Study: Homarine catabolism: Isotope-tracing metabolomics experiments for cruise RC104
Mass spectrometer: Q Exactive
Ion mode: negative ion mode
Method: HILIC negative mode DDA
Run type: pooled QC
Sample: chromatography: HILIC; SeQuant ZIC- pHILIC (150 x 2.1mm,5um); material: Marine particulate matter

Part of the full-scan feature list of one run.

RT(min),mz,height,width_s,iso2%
9.67,171.138,1.6e4,27,-
9.69,176.816,9.8e4,24,-
9.69,208.786,9.0e4,16,-
9.69,180.812,3.7e4,16,-
9.69,156.004,2.3e4,48,-
9.69,150.030,1.3e4,17,-
9.69,125.899,1.3e4,11,-
9.71,213.783,6.1e4,21,-
9.71,296.689,5.5e4,12,-
9.71,260.730,3.5e4,17,-
9.71,182.810,1.6e4,21,-
9.71,132.951,1.3e4,32,-
9.71,294.691,1.3e4,8,-
9.73,61.115,9.4e4,7,-
9.73,121.051,7.7e4,5,-
9.73,171.067,6.6e4,5,-
9.73,159.067,5.9e4,14,-
9.73,201.801,5.1e4,28,-
9.73,211.786,4.5e4,16,-
9.73,98.023,4.3e4,29,-
9.73,124.050,4.1e4,26,-
9.73,65.997,3.1e4,11,-
9.73,123.901,2.9e4,15,-
9.73,226.879,2.3e4,13,-
9.73,116.024,2.2e4,22,-
9.73,184.062,1.8e4,13,-
9.73,134.071,1.8e4,16,-
9.73,166.061,1.7e4,8,-
9.73,152.045,1.5e4,13,-
9.73,190.942,1.4e4,10,-
9.73,139.050,1.4e4,21,-
9.76,215.781,3.6e4,14,-
9.76,63.999,3.6e4,95,-
9.76,156.872,2.8e4,28,-
9.76,193.815,2.7e4,24,-
9.76,151.950,2.6e4,43,-
9.76,161.046,2.1e4,16,-
9.76,94.992,1.4e4,20,-
9.76,161.082,1.4e4,23,-
9.78,152.947,3.9e4,48,-
